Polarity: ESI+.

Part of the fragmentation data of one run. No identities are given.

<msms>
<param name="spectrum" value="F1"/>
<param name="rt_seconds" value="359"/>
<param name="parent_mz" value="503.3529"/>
<peak_mz>503.3546 415.1829 397.1688 133.0853 379.1577 177.1124 89.0565 456.2049 433.1906 141.1604 85.0978 155.0975 451.2005 438.2053 501.3532 254.1410 99.1139 222.9741 380.1585 395.2315 501.3187 166.0883</peak_mz>
<int>100.0 16.8 14.8 12.0 9.9 9.4 7.9 6.9 6.7 5.3 5.2 4.4 4.0 3.8 3.4 3.2 3.2 3.2 3.0 2.9 2.6 2.5</int>
</msms>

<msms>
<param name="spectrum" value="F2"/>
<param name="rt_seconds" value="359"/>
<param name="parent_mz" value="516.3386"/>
<peak_mz>133.0827 89.0580 141.1614 513.3479 188.1057 514.3654 177.1087 104.1020 227.1245 221.1415 232.1262 85.0982 175.1280 254.1407 245.1400 431.1592 417.7453 435.2743 513.7974 87.0345 397.2687 437.1624</peak_mz>
<int>100.0 90.9 79.9 62.8 46.3 46.3 43.3 42.7 40.2 36.6 35.4 34.8 32.3 29.3 28.7 28.7 26.8 26.8 26.2 25.0 24.4 23.2</int>
</msms>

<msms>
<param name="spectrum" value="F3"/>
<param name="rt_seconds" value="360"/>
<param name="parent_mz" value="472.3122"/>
<peak_mz>85.0995 89.0565 133.0842 469.3330 373.2121 141.1607 362.2220 155.0945 144.0746 177.1121 166.0901 232.1278 470.3117 221.1320 99.1153 265.1793 373.7124 453.3429 121.0981 219.1879 125.1308 195.1121</peak_mz>
<int>100.0 87.5 75.7 58.8 43.9 43.6 43.6 42.9 42.2 37.8 36.2 35.1 34.8 33.1 31.1 30.7 29.1 28.1 27.4 23.0 21.3 20.9</int>
</msms>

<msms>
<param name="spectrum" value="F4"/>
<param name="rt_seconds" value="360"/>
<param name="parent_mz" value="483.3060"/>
<peak_mz>483.3041 133.0851 89.0570 141.1616 177.1116 480.2975 373.2124 481.3060 480.7990 85.0993 221.1328 124.0783 188.1017 283.1700 199.1276 481.3662 402.2206 155.0977 239.1527 254.1373 481.2451 144.0750</peak_mz>
<int>100.0 21.1 20.1 16.6 12.6 11.0 10.1 9.6 8.4 8.3 7.7 6.3 5.3 4.3 3.6 3.2 3.0 3.0 2.8 2.7 2.7 2.5</int>
</msms>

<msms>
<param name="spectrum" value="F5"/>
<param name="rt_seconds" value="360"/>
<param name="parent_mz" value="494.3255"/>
<peak_mz>89.0570 133.0840 177.1102 184.0737 85.0975 188.1014 141.1615 491.2966 103.0748 189.1618 155.1008 95.0831 86.1003 141.0892 99.1150 217.1589 481.3799 492.2961 276.1549 157.0929 209.1923 309.2158</peak_mz>
<int>100.0 84.9 61.7 60.4 44.0 25.7 25.1 21.9 21.2 20.9 19.6 17.4 16.7 16.4 15.8 15.4 15.1 14.5 14.1 13.8 13.8 13.5</int>
</msms>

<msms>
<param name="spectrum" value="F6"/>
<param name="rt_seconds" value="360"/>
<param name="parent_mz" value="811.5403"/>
<peak_mz>811.5407 807.5912 808.5937 809.5825 133.0830 809.5107 809.4418 807.5187</peak_mz>
<int>100.0 6.5 3.6 1.1 0.9 0.8 0.7 0.7</int>
</msms>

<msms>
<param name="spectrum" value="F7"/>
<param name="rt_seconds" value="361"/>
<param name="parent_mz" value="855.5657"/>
<peak_mz>855.5665 853.5911 851.6150 852.6183 852.4736 853.4731 852.5235 133.0849 414.2661 853.6886 89.0578</peak_mz>
<int>100.0 14.3 5.9 4.6 1.4 0.9 0.8 0.6 0.6 0.6 0.6</int>
</msms>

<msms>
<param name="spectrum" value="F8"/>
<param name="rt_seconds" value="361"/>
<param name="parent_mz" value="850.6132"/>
<peak_mz>850.6082 133.0847 89.0582 177.1099 848.6279 184.0734 833.5684 848.5604 178.1157 635.3855 789.5560 848.4992 85.0982 221.1412 133.0642 117.0904 141.1563 396.2116 846.5486 636.3739 101.0549 272.1577</peak_mz>
<int>100.0 20.8 15.8 11.8 9.4 8.8 8.3 7.6 6.7 6.5 5.8 5.4 5.2 5.1 4.7 4.6 4.6 4.5 4.5 4.3 4.2 4.2</int>
</msms>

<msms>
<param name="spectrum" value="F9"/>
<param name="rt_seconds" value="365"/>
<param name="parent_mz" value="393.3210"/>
<peak_mz>141.1624 85.0989 195.1221 253.1624 89.0573 133.0849 177.1110 393.3187 99.1144 196.1328 254.1676 199.2077 157.1009 235.1552 86.1029 151.0962 135.1151 391.2848 125.1400 103.0735 279.1141</peak_mz>
<int>100.0 85.0 74.6 67.2 65.6 47.1 27.5 21.8 21.2 13.0 11.1 9.6 6.9 6.0 5.8 5.6 5.2 5.0 4.8 4.6 4.1</int>
</msms>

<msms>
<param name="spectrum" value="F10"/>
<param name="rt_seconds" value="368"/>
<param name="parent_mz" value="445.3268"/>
<peak_mz>443.2979 175.1327 117.0896 233.1722 108.0830 369.2962 99.0778 291.2137 137.1055 204.1546 443.2337</peak_mz>
<int>100.0 27.5 21.5 8.2 6.5 5.3 5.1 4.9 4.8 4.2 4.1</int>
</msms>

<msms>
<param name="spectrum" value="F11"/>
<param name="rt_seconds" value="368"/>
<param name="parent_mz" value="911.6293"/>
<peak_mz>911.6321 907.6765 909.5634 907.5543 908.6724 369.2953 908.5667 175.1307 447.3095 553.3290 426.3398 483.3634 892.4918 709.3939 908.5217 270.2774 292.2007 287.2016 481.2577 573.3243 692.3785 257.2365</peak_mz>
<int>100.0 2.7 1.9 1.5 1.5 1.2 1.0 1.0 0.9 0.9 0.8 0.8 0.8 0.8 0.8 0.7 0.7 0.7 0.7 0.7 0.7 0.7</int>
</msms>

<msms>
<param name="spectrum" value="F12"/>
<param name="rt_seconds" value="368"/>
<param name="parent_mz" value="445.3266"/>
<peak_mz>443.2969 117.0894 108.0846 175.1321 233.1767 137.1069 146.1111 369.2958 176.1379 291.2214 349.2550 204.1531</peak_mz>
<int>100.0 45.0 21.0 20.1 15.2 12.6 9.4 6.8 6.0 5.4 4.7 4.6</int>
</msms>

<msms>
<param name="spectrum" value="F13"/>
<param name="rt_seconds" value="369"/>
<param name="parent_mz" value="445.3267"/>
<peak_mz>443.2981 117.0893 175.1318 108.0837 137.1056 233.1756 291.2148 427.3625 115.0743 425.3090 99.0806 369.3030 347.3154 121.1043 83.0830 234.1787 349.2672 176.1347 111.1104 348.3177 138.1080 266.2535</peak_mz>
<int>100.0 81.0 64.5 36.7 36.5 34.4 12.3 12.1 11.3 10.1 9.2 8.3 8.1 6.8 6.4 6.3 6.3 6.2 5.9 5.9 5.8 5.2</int>
</msms>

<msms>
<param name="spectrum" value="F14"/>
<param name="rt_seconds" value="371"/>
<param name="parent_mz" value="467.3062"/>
<peak_mz>467.3073 175.1292 464.2928 157.1015 117.0901 465.2944 391.3477 465.3365 464.8006 137.0984 174.0893 449.3002 133.0837 107.0841 95.0825 155.1041 127.0769 186.1242 387.2338 465.2122 187.1145 81.0304</peak_mz>
<int>100.0 11.6 11.3 7.5 6.1 6.0 5.7 5.7 5.1 4.2 3.7 3.5 3.4 3.4 3.2 3.2 2.9 2.9 2.9 2.9 2.6 2.5</int>
</msms>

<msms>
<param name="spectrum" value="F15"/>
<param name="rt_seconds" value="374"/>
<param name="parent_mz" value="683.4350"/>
<peak_mz>683.4358 680.4241 500.3911 597.3205 518.4166 681.4360 501.3991 107.0826 679.4682 680.4867 151.0796 519.4106 680.3754 391.1932 184.0739 171.0971 389.2241 384.1693 519.3826 485.3289 175.1295 181.1247</peak_mz>
<int>100.0 4.6 4.1 3.9 3.2 2.6 2.0 1.9 1.9 1.8 1.7 1.6 1.5 1.4 1.4 1.3 1.3 1.3 1.3 1.3 1.2 1.2</int>
</msms>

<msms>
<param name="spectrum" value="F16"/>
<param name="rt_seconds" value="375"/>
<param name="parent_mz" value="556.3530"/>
<peak_mz>556.3499 553.3617 141.1624 85.0982 89.0572 554.3564 133.0867 553.8847 553.8425 479.3934 188.1032 124.0766 117.0929 554.2813 177.1146 417.2499 429.2961 227.1305 539.4034 80.0527 175.1004 247.2080</peak_mz>
<int>100.0 15.3 11.4 8.1 7.7 6.7 5.9 5.5 4.8 4.2 4.1 3.7 3.3 3.2 3.0 2.4 2.3 2.2 2.1 2.0 2.0 1.9</int>
</msms>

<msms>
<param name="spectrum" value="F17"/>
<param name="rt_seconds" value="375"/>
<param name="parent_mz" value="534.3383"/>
<peak_mz>534.3367 457.3504 133.0849 141.1636 531.3410 85.0988 531.8563 177.1090 532.3566 89.0570 435.3716 117.0902 87.0413 99.1132 458.3566 83.0808 125.0950 124.0764 221.1383 210.1143 254.1439 272.1979</peak_mz>
<int>100.0 12.3 9.2 8.0 7.9 6.2 5.9 5.8 5.3 5.1 4.0 3.0 2.5 2.3 2.2 2.1 2.0 2.0 2.0 1.7 1.6 1.5</int>
</msms>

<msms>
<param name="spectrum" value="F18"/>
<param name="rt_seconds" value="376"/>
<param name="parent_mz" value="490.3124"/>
<peak_mz>490.3112 133.0849 413.3215 487.3019 487.8054 488.3108 85.0974 141.1643 89.0571 177.1099 99.1158 391.3423 155.0990 87.0424 221.1382 117.0856 414.3283 488.8097 351.1987 188.1047 232.1271 178.1142</peak_mz>
<int>100.0 11.1 10.4 7.5 7.4 6.9 6.9 5.6 4.5 3.8 3.5 3.3 2.9 2.5 2.2 2.0 1.8 1.8 1.7 1.5 1.5 1.5</int>
</msms>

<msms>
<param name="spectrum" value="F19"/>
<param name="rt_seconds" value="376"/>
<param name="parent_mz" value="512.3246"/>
<peak_mz>512.3251 509.3191 89.0589 509.8117 133.0853 85.0984 510.3336 166.0899 141.1645 177.1078 117.0894 509.8488 435.3608 285.2813 509.2398 89.0418 199.1266 478.2908 436.3768 510.3902 355.2334 259.1304</peak_mz>
<int>100.0 14.7 7.8 6.9 6.8 5.7 4.4 3.8 3.1 3.0 2.3 2.3 2.2 2.0 2.0 1.9 1.8 1.8 1.7 1.7 1.7 1.5</int>
</msms>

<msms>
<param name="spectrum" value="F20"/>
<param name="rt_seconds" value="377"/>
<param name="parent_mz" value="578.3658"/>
<peak_mz>578.3626 576.3843 575.3547 575.8812 89.0572 501.3748 133.0852 567.3744 567.8738 188.1022 232.1334 144.0765 177.1145 210.1158 502.3781 316.2248 166.0899 294.2108 257.2501 233.0706 221.1410 568.3776</peak_mz>
<int>100.0 13.8 12.1 11.7 8.8 8.4 7.9 4.8 4.4 4.0 3.5 2.9 2.9 2.7 2.5 2.1 2.0 2.0 2.0 1.8 1.8 1.7</int>
</msms>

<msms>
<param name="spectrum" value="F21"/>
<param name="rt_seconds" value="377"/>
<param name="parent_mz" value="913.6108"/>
<peak_mz>913.6100 909.6165 910.6149 911.6259 177.1106 619.3682 911.4971 465.2149 523.3280 909.5275 89.0585 115.0707 249.1492 85.1000 227.1284 223.1660 133.0844</peak_mz>
<int>100.0 11.4 8.4 7.2 0.8 0.8 0.7 0.6 0.6 0.6 0.6 0.6 0.5 0.5 0.5 0.5 0.5</int>
</msms>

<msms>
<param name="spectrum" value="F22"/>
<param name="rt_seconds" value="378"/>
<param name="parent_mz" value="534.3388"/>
<peak_mz>534.3381 89.0576 133.0850 531.3291 523.3472 531.8367 523.8491 532.3597 439.2543 177.1116 188.1040 199.1234 457.3489 232.1265 254.1413 155.0973 221.1376 210.1167 85.0969 524.3467 265.1641 166.0902</peak_mz>
<int>100.0 9.9 9.0 8.7 6.7 6.7 5.1 5.1 4.2 3.9 3.3 3.1 3.1 2.8 2.7 2.4 2.3 2.1 1.9 1.9 1.8 1.8</int>
</msms>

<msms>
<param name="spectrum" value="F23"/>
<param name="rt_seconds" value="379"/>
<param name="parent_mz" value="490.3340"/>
<peak_mz>89.0573 133.0844 487.3045 177.1118 487.8062 479.3198 210.1158 155.0986 188.1034 124.0803 221.1373 166.0905 232.1290 413.3269 488.3101 102.0662 395.2253 479.8250 254.1414 85.0980 294.2095 169.1936</peak_mz>
<int>100.0 95.2 92.7 55.3 50.5 42.8 35.7 32.9 27.4 26.6 24.2 22.3 19.8 19.7 18.4 16.4 14.9 14.2 13.7 13.5 12.3 10.9</int>
</msms>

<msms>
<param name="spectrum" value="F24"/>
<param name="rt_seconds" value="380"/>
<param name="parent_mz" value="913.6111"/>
<peak_mz>913.6104 909.6342 910.6248 911.6381 133.0868 89.0565</peak_mz>
<int>100.0 5.4 2.9 1.4 0.7 0.6</int>
</msms>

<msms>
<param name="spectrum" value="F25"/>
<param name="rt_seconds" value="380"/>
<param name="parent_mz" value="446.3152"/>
<peak_mz>133.0851 89.0573 177.1113 443.7794 221.1380 155.0979 124.0790 427.3553 199.1250 188.1026 146.0909 85.0980 102.0646 80.0521 443.2780 444.2754 265.1626 168.1056 117.0898 166.0922 87.0411 113.1305</peak_mz>
<int>100.0 95.9 67.4 40.2 27.9 26.6 25.3 19.7 17.3 16.0 15.2 14.9 14.3 12.2 12.1 11.1 8.6 8.2 7.7 6.9 6.6 5.7</int>
</msms>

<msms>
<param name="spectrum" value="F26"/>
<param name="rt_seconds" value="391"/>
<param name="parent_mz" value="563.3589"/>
<peak_mz>563.3572 561.3965 141.1631 560.8757 117.0898 215.1459 177.1094 560.3522 277.0975</peak_mz>
<int>100.0 80.2 8.7 8.2 7.3 4.1 3.9 3.9 3.8</int>
</msms>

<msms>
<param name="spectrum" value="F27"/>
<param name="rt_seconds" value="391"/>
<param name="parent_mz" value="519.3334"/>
<peak_mz>519.3311 517.3704 133.0848 85.0996 516.3199 516.8262 177.1102 117.0893 141.1606 99.1147 221.1364 257.1924 89.0565</peak_mz>
<int>100.0 58.4 8.7 8.5 8.2 5.1 5.0 3.9 3.8 3.1 2.7 2.4 2.4</int>
</msms>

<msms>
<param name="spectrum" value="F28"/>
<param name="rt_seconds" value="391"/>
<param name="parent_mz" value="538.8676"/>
<peak_mz>537.3347 538.8660 117.0894 141.1649 536.3497 177.1112 166.0891 99.1150 227.1257 133.0868 89.0576 85.0999 523.3516 373.2054 95.0828 371.2336 141.0895 301.7173 101.0917 461.2984 425.2461 526.3010</peak_mz>
<int>100.0 98.9 91.4 89.7 86.8 67.2 59.2 58.6 55.7 54.6 48.9 47.1 42.5 30.5 27.6 27.0 26.4 26.4 25.9 24.7 23.6 22.4</int>
</msms>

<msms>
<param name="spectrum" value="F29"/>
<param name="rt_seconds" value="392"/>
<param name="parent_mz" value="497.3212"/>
<peak_mz>497.3192 495.3221 177.1112 494.3149 85.0993 133.0824 89.0583 117.0897 494.8159 142.1647 141.1618 479.3469 199.2033 358.2036 99.1139 169.1930 115.0734 131.0690 83.0827 329.1904 101.0964 383.3181</peak_mz>
<int>100.0 24.8 12.5 9.6 9.1 8.5 7.8 6.2 5.9 3.8 3.7 3.0 2.8 2.7 2.5 2.5 2.1 2.1 2.0 2.0 1.8 1.8</int>
</msms>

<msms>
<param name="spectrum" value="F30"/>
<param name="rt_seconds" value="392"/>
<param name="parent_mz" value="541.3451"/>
<peak_mz>541.3427 538.3391 539.3438 227.1288 538.8348 85.0997 89.0588 141.1612 329.2011 539.2935 133.0814 371.2247 99.1160 155.1054 521.3427 523.3629 121.1001 193.1244 539.4120 353.2750 166.0879 279.2267</peak_mz>
<int>100.0 9.3 9.1 9.0 6.8 6.7 6.4 5.9 5.5 4.7 4.7 4.6 4.5 4.5 4.4 4.3 4.1 3.9 3.9 3.8 3.8 3.7</int>
</msms>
